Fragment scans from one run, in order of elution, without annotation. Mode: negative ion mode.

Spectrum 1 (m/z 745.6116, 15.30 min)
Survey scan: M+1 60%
{78.098, 89}, {92.880, 82}, {105.937, 100}, {153.136, 85}

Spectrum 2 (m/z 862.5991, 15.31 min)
{60.001, 32}, {213.014, 88}, {218.968, 100}, {218.993, 71}, {510.599, 43}, {657.798, 39}, {741.026, 44}

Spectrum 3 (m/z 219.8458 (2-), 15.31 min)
{129.867, 2}, {159.894, 2}, {160.842, 20}, {184.876, 1}, {201.835, 2}, {201.881, 1}, {202.887, 2}, {219.846, 100}

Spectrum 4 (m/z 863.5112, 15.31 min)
{60.932, 52}, {60.935, 34}, {213.015, 100}, {650.022, 27}, {702.284, 53}

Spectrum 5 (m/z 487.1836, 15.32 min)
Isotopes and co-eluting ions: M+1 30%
{73.040, 65}, {85.040, 9}, {173.058, 8}, {215.952, 7}, {215.977, 33}, {259.107, 100}, {291.686, 4}, {426.984, 5}, {446.999, 5}, {487.183, 57}

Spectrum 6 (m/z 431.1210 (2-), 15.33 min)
{60.939, 9}, {143.050, 5}, {171.056, 5}, {173.058, 51}, {199.038, 57}, {231.010, 7}, {231.075, 100}, {301.711, 5}, {350.989, 5}, {390.991, 13}, {411.004, 15}, {431.119, 17}

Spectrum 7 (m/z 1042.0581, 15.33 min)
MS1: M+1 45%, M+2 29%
{186.999, 21}, {219.080, 44}, {219.106, 56}, {266.264, 19}, {304.977, 19}, {496.043, 23}, {1042.046, 100}

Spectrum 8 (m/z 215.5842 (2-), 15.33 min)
{116.995, 4}, {125.872, 100}, {126.880, 8}, {153.128, 4}, {157.862, 28}, {166.992, 10}, {170.871, 4}, {182.859, 9}, {194.987, 16}, {219.089, 9}

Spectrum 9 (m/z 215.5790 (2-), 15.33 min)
{125.872, 100}, {126.881, 7}, {128.996, 5}, {157.863, 28}, {159.042, 6}, {166.993, 9}, {170.870, 4}, {182.859, 8}, {194.987, 17}, {219.078, 9}

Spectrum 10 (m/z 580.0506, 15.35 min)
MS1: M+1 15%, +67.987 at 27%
{60.936, 2}, {60.939, 2}, {155.118, 1}, {174.046, 1}, {196.872, 1}, {367.035, 8}, {491.047, 2}, {559.040, 1}, {560.035, 2}, {580.050, 100}

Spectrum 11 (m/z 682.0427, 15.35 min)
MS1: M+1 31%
{60.933, 8}, {60.936, 8}, {83.049, 4}, {139.872, 5}, {143.011, 22}, {213.014, 34}, {239.013, 7}, {347.773, 4}, {453.034, 100}, {453.105, 5}, {508.175, 4}, {650.053, 8}, {682.045, 45}

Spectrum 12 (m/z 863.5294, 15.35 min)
{213.015, 77}, {218.990, 100}, {219.015, 63}, {347.020, 32}, {435.021, 39}

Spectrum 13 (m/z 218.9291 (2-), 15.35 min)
{60.589, 8}, {61.987, 11}, {129.867, 12}, {132.990, 13}, {142.898, 11}, {154.992, 7}, {157.885, 8}, {158.892, 19}, {159.042, 7}, {159.893, 11}, {160.842, 100}, {170.987, 19}, {174.990, 49}, {175.038, 11}, {178.993, 27}, {184.875, 7}, {190.993, 14}, {198.981, 31}, {199.001, 28}, {199.019, 8}, {201.835, 14}, {218.930, 21}

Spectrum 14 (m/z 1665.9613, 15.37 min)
{218.046, 100}, {301.666, 28}, {685.544, 28}, {691.542, 24}, {883.468, 24}, {969.761, 25}, {1485.960, 24}

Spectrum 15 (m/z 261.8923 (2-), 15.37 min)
{60.943, 4}, {99.925, 10}, {153.868, 13}, {160.842, 93}, {162.838, 5}, {184.877, 5}, {202.887, 6}, {210.892, 11}, {219.845, 100}, {220.853, 8}, {223.840, 25}, {224.909, 8}, {225.799, 12}, {225.836, 5}, {228.903, 20}, {242.919, 21}, {243.809, 14}, {246.869, 41}, {261.893, 53}

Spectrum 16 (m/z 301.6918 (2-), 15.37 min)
{54.587, 7}, {60.078, 7}, {60.642, 13}, {61.987, 10}, {90.379, 6}, {99.925, 7}, {112.984, 8}, {146.806, 7}, {192.285, 6}, {217.488, 35}, {217.514, 15}, {221.842, 49}, {223.839, 25}, {248.866, 24}, {250.862, 12}, {252.991, 11}, {260.998, 13}, {262.882, 31}, {263.890, 100}, {264.881, 13}, {265.887, 68}, {280.984, 12}

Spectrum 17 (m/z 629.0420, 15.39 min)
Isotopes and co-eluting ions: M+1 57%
{62.081, 1}, {218.118, 6}, {235.062, 1}, {440.991, 1}, {442.708, 1}, {609.030, 2}, {629.040, 100}

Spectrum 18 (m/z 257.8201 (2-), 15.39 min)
{219.846, 47}, {221.842, 100}

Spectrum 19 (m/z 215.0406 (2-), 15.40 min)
{60.583, 5}, {116.995, 5}, {122.893, 4}, {125.873, 100}, {126.880, 6}, {128.995, 12}, {153.129, 7}, {157.863, 31}, {159.043, 8}, {164.996, 5}, {166.992, 25}, {167.008, 5}, {182.859, 46}, {194.987, 43}, {195.006, 8}, {197.119, 5}, {219.096, 12}, {219.121, 6}

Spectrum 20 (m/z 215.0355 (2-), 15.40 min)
{116.995, 6}, {125.873, 100}, {126.881, 6}, {128.995, 9}, {153.128, 8}, {157.863, 22}, {159.043, 11}, {166.992, 23}, {175.000, 4}, {182.860, 35}, {194.988, 43}, {195.007, 9}, {197.119, 7}, {219.109, 13}

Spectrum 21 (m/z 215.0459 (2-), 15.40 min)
{60.581, 6}, {116.995, 8}, {125.872, 100}, {126.880, 4}, {128.995, 8}, {153.128, 7}, {157.863, 25}, {159.043, 9}, {166.993, 22}, {170.871, 4}, {182.859, 40}, {194.988, 35}, {195.007, 8}, {219.082, 11}, {219.107, 5}

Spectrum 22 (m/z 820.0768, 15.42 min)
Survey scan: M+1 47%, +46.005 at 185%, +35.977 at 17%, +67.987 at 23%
{76.028, 16}, {77.878, 13}, {121.154, 12}, {215.752, 88}, {215.778, 61}, {820.073, 100}

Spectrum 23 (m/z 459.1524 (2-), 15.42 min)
{60.938, 5}, {245.091, 100}, {459.152, 25}

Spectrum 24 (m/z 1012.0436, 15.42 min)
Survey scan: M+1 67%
{95.086, 9}, {218.154, 51}, {257.990, 9}, {268.968, 9}, {1012.043, 100}

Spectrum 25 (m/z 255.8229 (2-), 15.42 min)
{219.846, 100}

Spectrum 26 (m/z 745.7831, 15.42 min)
{60.934, 66}, {103.110, 23}, {239.084, 22}, {472.189, 20}, {701.579, 38}, {745.784, 100}

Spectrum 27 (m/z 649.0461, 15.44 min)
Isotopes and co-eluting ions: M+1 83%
{213.015, 2}, {325.222, 1}, {347.014, 2}, {387.028, 2}, {435.023, 22}, {463.164, 2}, {580.052, 3}, {629.040, 5}, {649.046, 100}

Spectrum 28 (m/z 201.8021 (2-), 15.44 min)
{159.893, 37}, {164.836, 100}, {166.833, 31}, {201.802, 83}

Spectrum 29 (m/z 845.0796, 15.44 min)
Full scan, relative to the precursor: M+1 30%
{63.054, 41}, {108.914, 37}, {192.092, 40}, {228.858, 36}, {259.167, 36}, {301.702, 63}, {527.145, 37}, {675.853, 47}, {721.986, 46}, {845.074, 100}

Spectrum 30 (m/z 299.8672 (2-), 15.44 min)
{68.995, 8}, {112.985, 20}, {187.941, 4}, {215.933, 21}, {219.845, 18}, {221.842, 38}, {228.904, 7}, {246.869, 8}, {248.867, 19}, {260.886, 12}, {261.893, 50}, {262.882, 30}, {263.890, 100}

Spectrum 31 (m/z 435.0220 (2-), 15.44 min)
{60.755, 1}, {72.895, 1}, {79.641, 1}, {123.621, 1}, {133.238, 1}, {178.873, 1}, {215.909, 2}, {215.935, 4}, {327.004, 2}, {334.999, 1}, {347.012, 2}, {367.019, 1}, {374.997, 1}, {395.008, 1}, {415.024, 3}, {435.023, 100}

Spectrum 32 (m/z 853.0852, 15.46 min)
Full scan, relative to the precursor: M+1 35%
{114.076, 17}, {163.140, 18}, {213.015, 22}, {285.910, 18}, {471.527, 17}, {513.943, 18}, {526.246, 20}, {532.753, 17}, {767.359, 18}, {853.088, 100}

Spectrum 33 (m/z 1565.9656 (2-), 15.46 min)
{111.397, 84}, {118.080, 74}, {122.235, 80}, {134.093, 86}, {158.706, 81}, {169.482, 97}, {185.856, 73}, {346.028, 85}, {701.721, 100}, {1008.496, 88}

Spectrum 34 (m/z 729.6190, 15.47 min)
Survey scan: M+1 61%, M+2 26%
{60.932, 74}, {60.935, 65}, {126.981, 38}, {195.176, 34}, {287.171, 33}, {301.704, 100}, {347.804, 33}, {701.583, 67}

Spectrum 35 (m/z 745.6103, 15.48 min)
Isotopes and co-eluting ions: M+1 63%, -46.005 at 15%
{59.969, 100}, {199.165, 93}, {391.065, 95}

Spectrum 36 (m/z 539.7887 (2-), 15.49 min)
{53.451, 14}, {60.936, 23}, {60.939, 14}, {102.948, 37}, {118.942, 20}, {146.938, 93}, {162.933, 22}, {174.878, 46}, {187.942, 37}, {190.928, 42}, {215.254, 16}, {215.281, 20}, {215.314, 100}, {215.348, 22}, {218.868, 20}, {231.931, 19}, {235.926, 16}, {236.879, 32}, {280.870, 39}, {301.713, 18}, {352.854, 14}, {544.029, 15}

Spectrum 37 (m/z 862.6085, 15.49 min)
{127.170, 23}, {149.165, 21}, {213.015, 74}, {218.979, 100}, {477.286, 20}, {682.861, 21}, {842.594, 19}

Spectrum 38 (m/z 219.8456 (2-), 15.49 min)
{129.867, 2}, {143.898, 2}, {158.885, 1}, {159.894, 2}, {160.842, 20}, {184.876, 1}, {187.888, 1}, {201.835, 3}, {201.879, 1}, {202.887, 1}, {219.846, 100}

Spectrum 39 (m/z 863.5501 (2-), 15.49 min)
{60.933, 100}, {65.149, 29}, {73.829, 34}, {93.083, 31}, {198.747, 35}, {204.322, 36}, {213.013, 79}, {250.043, 30}, {294.199, 33}, {361.807, 34}, {435.025, 53}, {602.240, 32}, {702.326, 48}

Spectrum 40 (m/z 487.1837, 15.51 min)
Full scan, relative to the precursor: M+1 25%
{73.040, 75}, {85.040, 11}, {173.058, 11}, {215.969, 42}, {259.107, 100}, {406.998, 5}, {487.183, 63}

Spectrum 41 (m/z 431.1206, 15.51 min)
{57.008, 5}, {143.049, 6}, {173.058, 44}, {187.097, 4}, {199.038, 65}, {211.069, 4}, {219.081, 10}, {231.010, 7}, {231.075, 100}, {276.127, 4}, {350.989, 7}, {370.991, 4}, {390.995, 13}, {411.004, 12}

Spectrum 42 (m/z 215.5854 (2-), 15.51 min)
{125.872, 100}, {126.880, 8}, {128.995, 4}, {157.862, 27}, {166.992, 8}, {182.860, 7}, {194.988, 11}

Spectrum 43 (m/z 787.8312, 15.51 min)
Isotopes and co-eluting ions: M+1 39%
{69.003, 23}, {140.861, 21}, {193.908, 31}, {196.842, 24}, {219.090, 100}, {445.404, 28}, {687.363, 24}, {787.826, 84}

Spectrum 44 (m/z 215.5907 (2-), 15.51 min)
{125.873, 100}, {126.880, 7}, {157.863, 27}, {166.992, 6}, {182.860, 8}, {194.987, 10}, {219.080, 7}

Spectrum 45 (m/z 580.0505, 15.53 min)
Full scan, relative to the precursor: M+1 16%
{57.992, 1}, {60.939, 1}, {109.013, 1}, {347.025, 1}, {367.036, 9}, {491.044, 2}, {559.035, 2}, {560.047, 2}, {580.050, 100}

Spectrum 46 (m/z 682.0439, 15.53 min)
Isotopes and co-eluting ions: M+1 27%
{60.934, 8}, {92.995, 4}, {143.011, 20}, {155.086, 4}, {213.015, 36}, {239.013, 5}, {301.705, 10}, {435.028, 4}, {453.034, 100}, {650.056, 13}, {682.046, 48}

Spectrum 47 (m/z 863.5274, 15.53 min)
{213.014, 51}, {219.006, 100}, {519.764, 31}, {686.025, 24}

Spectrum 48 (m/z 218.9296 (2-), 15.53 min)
{60.939, 12}, {61.987, 6}, {127.869, 7}, {129.866, 11}, {132.990, 8}, {142.898, 9}, {143.897, 9}, {152.995, 8}, {154.992, 7}, {158.892, 19}, {159.893, 12}, {160.842, 100}, {170.987, 28}, {174.990, 55}, {175.037, 13}, {178.993, 30}, {186.888, 7}, {190.992, 20}, {198.981, 38}, {199.000, 39}, {201.835, 21}, {202.768, 6}

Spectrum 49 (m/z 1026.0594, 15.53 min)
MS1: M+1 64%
{78.088, 29}, {145.122, 31}, {617.732, 30}, {654.817, 26}, {703.515, 86}, {782.690, 34}, {910.520, 30}, {1026.051, 100}

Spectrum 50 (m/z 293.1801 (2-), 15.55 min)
{96.959, 49}, {217.424, 6}, {252.989, 5}, {272.999, 6}, {293.180, 100}

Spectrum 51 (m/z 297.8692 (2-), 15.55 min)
{219.846, 40}, {242.919, 4}, {246.869, 19}, {260.885, 24}, {261.893, 100}

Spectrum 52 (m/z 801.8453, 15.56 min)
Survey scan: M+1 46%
{123.069, 18}, {203.777, 19}, {219.002, 86}, {801.843, 100}

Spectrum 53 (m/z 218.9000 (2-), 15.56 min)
{60.584, 10}, {61.987, 8}, {110.788, 7}, {127.870, 10}, {128.870, 11}, {129.867, 10}, {132.990, 12}, {136.120, 9}, {154.992, 17}, {157.885, 13}, {158.893, 22}, {159.894, 10}, {160.842, 100}, {170.987, 30}, {171.004, 9}, {174.989, 62}, {175.038, 15}, {178.992, 33}, {190.993, 17}, {198.982, 48}, {198.999, 42}, {201.835, 11}

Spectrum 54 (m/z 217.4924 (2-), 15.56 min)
{60.584, 4}, {61.987, 6}, {127.870, 100}, {128.878, 7}, {140.899, 7}, {145.027, 17}, {155.886, 4}, {156.894, 8}, {158.846, 10}, {159.860, 24}, {172.992, 32}, {173.996, 5}, {176.997, 5}, {184.858, 4}, {197.003, 5}, {219.031, 11}

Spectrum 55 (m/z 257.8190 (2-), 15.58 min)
{215.042, 9}, {219.845, 46}, {221.842, 100}

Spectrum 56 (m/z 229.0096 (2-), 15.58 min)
{60.941, 2}, {80.916, 31}, {92.995, 3}, {99.925, 9}, {100.925, 7}, {125.873, 6}, {142.992, 2}, {157.863, 2}, {161.002, 2}, {178.992, 1}, {181.009, 2}, {182.827, 1}, {185.059, 1}, {186.873, 2}, {188.997, 4}, {204.885, 3}, {209.004, 7}, {229.010, 100}, {246.932, 1}

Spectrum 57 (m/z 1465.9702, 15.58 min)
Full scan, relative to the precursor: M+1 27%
{145.100, 34}, {161.097, 41}, {448.138, 41}, {703.412, 100}, {1138.554, 45}, {1172.473, 49}

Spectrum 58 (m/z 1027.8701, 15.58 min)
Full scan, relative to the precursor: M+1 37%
{92.958, 40}, {101.959, 32}, {116.852, 31}, {276.110, 34}, {301.709, 100}, {315.960, 36}, {359.313, 42}, {406.318, 37}, {703.402, 93}, {739.826, 45}

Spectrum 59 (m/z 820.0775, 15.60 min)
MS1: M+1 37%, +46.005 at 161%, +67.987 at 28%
{58.817, 16}, {60.776, 19}, {60.779, 32}, {95.283, 14}, {101.376, 15}, {110.545, 12}, {215.750, 70}, {215.776, 94}, {820.079, 100}

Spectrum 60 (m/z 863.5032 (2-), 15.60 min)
{60.936, 74}, {69.890, 29}, {81.886, 27}, {109.562, 27}, {112.216, 30}, {150.228, 28}, {213.014, 100}, {365.697, 28}, {684.540, 32}, {702.062, 56}, {859.865, 35}

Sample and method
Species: Danio rerio
Acquired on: Thermo Q Exactive HF-X Orbitrap
Preparation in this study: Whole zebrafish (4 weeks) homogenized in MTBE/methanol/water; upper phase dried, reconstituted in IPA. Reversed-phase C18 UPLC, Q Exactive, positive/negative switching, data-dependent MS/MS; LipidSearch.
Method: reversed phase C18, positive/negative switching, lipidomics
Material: muscle
Time: 4 weeks
Genotype: tango2 mutant
This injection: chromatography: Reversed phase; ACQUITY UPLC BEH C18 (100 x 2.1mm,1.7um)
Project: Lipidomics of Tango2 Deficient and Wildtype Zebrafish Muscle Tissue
